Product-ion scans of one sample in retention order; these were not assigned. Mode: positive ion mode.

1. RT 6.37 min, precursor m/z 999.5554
ProductMz: 196.142 244.882 247.114 285.023 294.999 336.127 337.013 337.105 337.152 338.108 339.110 372.101 423.793 429.080 445.125 522.097 560.023 684.702 685.435 686.439 695.925 887.621 962.631
Intensity: 48 26 26 38 29 23 25 999 50 203 55 51 25 33 20 26 27 34 218 86 24 28 21

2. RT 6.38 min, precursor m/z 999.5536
ProductMz: 135.045 213.149 297.081 331.256 335.192 337.065 337.105 338.106 339.112 355.070 365.129 373.231 465.798 495.335 525.057 665.569 667.674 672.371 685.432 686.376 686.428 687.428 712.056 723.361 727.399 761.831 775.042 808.034 812.877 829.007 836.613 867.036 894.048 979.219 983.023 996.684
Intensity: 26 50 29 23 37 117 999 403 94 31 31 23 36 31 26 24 43 34 251 40 98 31 31 33 23 23 33 50 24 23 30 24 26 34 23 40

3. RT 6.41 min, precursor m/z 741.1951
ProductMz: 149.042 167.053 210.155 221.083 224.063 225.038 239.095 240.094 281.052 283.061 295.100 299.064 300.062 301.058 344.978 355.066 359.033 360.026 361.037 365.139 415.031 417.027 417.090 418.982 420.797 429.087 430.091 431.085 434.307 447.098 503.106 504.102 505.102 521.102 663.454 738.389
Intensity: 114 120 59 114 68 184 315 68 236 74 114 999 208 140 107 179 396 157 131 68 173 81 74 90 68 330 205 186 66 85 710 343 170 85 70 66

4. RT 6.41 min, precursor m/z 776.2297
ProductMz: 111.061 207.040 223.060 224.062 225.041 226.044 281.055 285.009 297.081 299.062 300.058 300.091 301.066 337.105 355.071 356.092 357.028 357.070 359.031 360.014 361.027 371.104 372.102 373.103 374.103 374.141 429.094 430.079 445.117 446.113 447.122 503.115 505.107 521.131 551.322 663.451
Intensity: 203 79 175 79 119 138 119 194 383 343 77 96 86 86 672 112 91 72 168 133 117 999 219 152 91 82 187 77 189 98 175 345 168 75 84 107

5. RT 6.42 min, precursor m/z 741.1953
ProductMz: 149.042 167.054 221.082 225.042 239.096 240.098 281.051 282.049 283.052 285.014 295.095 299.062 300.065 301.060 302.059 326.965 341.017 343.017 344.978 355.070 356.071 357.070 359.034 360.032 361.030 373.081 415.038 416.039 429.091 430.090 431.091 503.110 504.110 505.107 506.097 521.117
Intensity: 91 112 82 82 229 51 139 72 54 62 39 999 247 139 37 43 117 39 80 287 93 78 194 150 69 40 209 71 421 162 77 493 220 171 38 37

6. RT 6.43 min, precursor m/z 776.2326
ProductMz: 207.032 223.061 225.043 266.997 268.993 282.050 285.006 286.011 297.082 299.061 300.066 301.063 339.032 341.015 355.071 356.072 357.068 359.027 360.024 361.020 371.104 371.151 372.098 373.098 391.108 429.087 430.084 445.119 446.123 447.117 503.113 504.109 505.117 519.135 607.390 742.210
Intensity: 100 300 142 47 57 89 145 60 231 630 126 129 45 133 999 177 226 319 50 100 706 44 325 226 47 306 161 230 214 127 177 212 69 78 53 47

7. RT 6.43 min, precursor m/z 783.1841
ProductMz: 124.084 125.075 191.893 225.067 279.040 298.076 299.077 301.053 303.027 303.054 337.103 341.008 356.069 357.064 359.048 360.035 361.028 372.110 373.097 374.091 375.089 430.466 473.168 495.317 508.111 521.148 551.009 576.098 663.451 674.893 701.575 749.155 771.160 780.497 781.191 783.191
Intensity: 107 34 42 73 42 42 44 61 45 36 113 44 47 53 40 37 54 146 115 34 48 56 45 40 36 40 37 44 84 44 36 39 47 44 999 323

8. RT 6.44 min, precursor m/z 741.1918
ProductMz: 147.068 149.044 167.051 168.058 221.086 225.042 239.094 240.099 281.050 282.051 285.005 285.078 295.102 299.061 300.063 301.057 326.980 344.976 355.071 356.069 359.028 360.034 361.026 369.126 373.079 400.988 415.034 416.039 417.030 429.089 430.093 431.087 503.110 504.101 505.108 506.106
Intensity: 63 170 57 73 159 205 434 92 258 54 76 70 128 999 311 170 56 67 415 97 299 116 94 58 62 54 391 99 82 577 282 116 854 244 140 82

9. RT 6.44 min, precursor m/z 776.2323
ProductMz: 167.051 175.133 191.002 223.065 224.062 255.149 281.067 282.052 297.082 298.078 299.060 300.058 301.047 341.033 355.069 356.074 357.067 360.027 371.100 372.105 373.079 429.092 429.349 430.100 431.074 445.123 446.123 447.122 503.107 504.115 519.140 548.952 741.197 745.202 773.692 776.235
Intensity: 95 59 63 294 221 70 99 108 312 120 531 97 90 104 999 145 183 120 888 490 140 558 75 93 118 296 206 131 167 75 84 79 70 66 63 122

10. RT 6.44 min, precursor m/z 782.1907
ProductMz: 125.078 171.033 194.978 217.103 225.057 268.993 269.027 287.038 298.103 299.059 339.015 355.070 355.771 356.043 356.289 357.070 358.067 361.025 371.105 372.096 373.071 373.107 391.122 429.087 445.125 543.411 559.132 663.459 664.442 664.637 732.915 742.211 743.597 779.530 780.344 782.195
Intensity: 135 146 157 191 320 118 123 129 135 174 118 522 118 174 135 157 286 292 185 213 247 533 180 185 118 135 152 123 152 180 140 129 123 140 123 999

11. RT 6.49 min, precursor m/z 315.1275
ProductMz: 149.058 157.015 231.997 235.031 241.088 256.261 259.207 269.880 271.879 279.177 286.157 295.299 309.855 313.377
Intensity: 999 100 72 62 162 79 62 127 69 93 76 76 59 62

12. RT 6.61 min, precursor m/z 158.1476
ProductMz: 74.935 93.955 102.084 114.975 115.958 116.968 117.957 132.985 133.972 140.087 147.948 148.960 158.151
Intensity: 94 74 64 66 270 46 81 41 127 69 125 104 999

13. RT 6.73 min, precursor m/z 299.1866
ProductMz: 132.070 172.005 172.965 179.981 192.872 226.138 239.142 241.167 247.045 252.985 253.179 297.155
Intensity: 710 710 631 999 473 736 552 657 605 657 447 657

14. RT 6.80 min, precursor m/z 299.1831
ProductMz: 109.098 163.960 171.972 199.982 215.984 233.919 239.091 239.147 239.902 247.913 253.173 255.083 296.919 297.237 299.182
Intensity: 103 53 60 77 70 67 67 73 67 77 67 83 90 57 999

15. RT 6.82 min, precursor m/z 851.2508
ProductMz: 129.001 167.006 207.030 222.079 223.062 225.044 231.222 281.052 285.009 286.011 297.084 299.056 300.065 301.057 337.108 341.012 355.070 356.071 357.071 359.029 360.031 371.098 371.231 372.101 373.095 373.135 390.111 429.097 430.088 445.121 446.121 464.127 503.652 579.105 707.098 815.213
Intensity: 72 68 84 61 313 285 87 117 262 157 260 269 115 119 154 103 882 388 197 255 232 999 75 328 190 70 61 297 124 561 115 70 80 80 75 65

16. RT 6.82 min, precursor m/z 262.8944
ProductMz: 116.966 210.861 233.915 234.897 252.909 253.907 256.885 261.095 261.130
Intensity: 25 24 23 34 28 36 54 58 999

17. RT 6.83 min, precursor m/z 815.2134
ProductMz: 168.052 221.083 223.059 225.049 239.094 240.097 241.093 281.054 285.008 295.103 299.062 300.058 301.061 355.018 355.070 356.073 357.063 358.062 359.021 359.083 360.041 369.127 373.076 400.991 415.039 416.050 418.992 429.087 430.082 431.083 489.059 490.049 503.102 504.116 577.130 578.131
Intensity: 75 74 47 83 341 58 46 175 81 74 553 50 87 54 999 474 279 79 133 45 63 80 66 57 157 50 61 234 56 57 77 45 178 83 57 61

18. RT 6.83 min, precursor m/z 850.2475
ProductMz: 149.043 223.063 225.043 251.058 267.001 281.050 282.051 285.009 297.082 299.064 300.077 341.018 355.070 356.071 357.072 359.030 360.033 371.102 371.170 372.102 373.098 374.096 389.118 415.031 429.091 430.092 431.089 445.117 446.116 447.116 448.132 503.106 504.110 519.136 520.147 850.254
Intensity: 73 205 111 56 153 114 64 98 183 205 98 61 999 301 186 265 81 739 64 223 272 58 62 119 250 134 75 404 59 109 148 72 59 101 53 151

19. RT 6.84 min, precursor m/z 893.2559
ProductMz: 167.055 223.060 225.043 239.097 268.001 281.050 285.009 287.008 297.080 299.060 300.056 301.066 342.027 355.070 356.071 357.072 359.034 360.034 371.104 372.105 373.096 374.104 415.039 416.031 429.090 430.087 445.123 446.126 447.123 463.129 503.103 506.108 578.119 800.171 817.199 877.247
Intensity: 87 233 97 164 91 190 290 103 197 417 85 152 105 999 312 144 164 87 567 184 195 99 152 116 486 172 579 91 274 132 109 103 91 83 116 118

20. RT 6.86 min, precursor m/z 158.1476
ProductMz: 102.088 115.960 117.955 133.973 148.955
Intensity: 484 999 222 858 262

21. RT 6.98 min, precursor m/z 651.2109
ProductMz: 208.913 223.065 224.061 225.051 226.051 257.026 273.016 285.005 299.062 300.063 301.052 315.016 322.029 326.858 337.103 338.108 339.110 342.987 344.973 355.051 427.062 467.995 470.054 498.888 509.362 537.667 567.014 571.007 586.999 590.982 591.580 594.963 610.516 620.441 648.366 649.383
Intensity: 21 108 30 69 20 34 28 24 46 54 24 31 22 23 999 183 30 22 42 40 20 23 21 23 34 22 30 30 27 24 21 20 26 26 40 30

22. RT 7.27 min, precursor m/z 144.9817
ProductMz: 84.044 98.957 103.965 104.945 114.949 115.959 116.953 117.956 118.959 121.964 122.968 123.958 128.028 131.030 131.958 132.964 134.962 144.980
Intensity: 46 37 44 65 57 37 48 113 35 999 68 83 50 52 358 87 46 833

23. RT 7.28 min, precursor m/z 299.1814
ProductMz: 95.081 117.954 133.084 205.996 213.113 229.119 241.164 251.914 252.018 253.177 254.038 256.262 281.131 283.172 297.176 299.182
Intensity: 66 43 59 47 38 38 95 52 40 66 40 78 40 102 66 999

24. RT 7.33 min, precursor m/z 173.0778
ProductMz: 86.057 115.048 116.970 130.041 133.926 140.963 144.967 148.956 151.941 156.936 169.950 173.075
Intensity: 31 36 64 33 130 36 34 39 115 31 25 999

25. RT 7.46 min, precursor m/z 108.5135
ProductMz: 95.505 97.996 108.513
Intensity: 999 617 969

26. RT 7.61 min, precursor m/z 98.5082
ProductMz: 77.994 86.999 87.109 88.000 90.946 96.006 97.005
Intensity: 165 999 87 328 131 596 178

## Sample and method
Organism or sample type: Homo sapiens
Mass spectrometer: maXis
Clinical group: healthy
Material: urine
Data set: DrugMetabolism
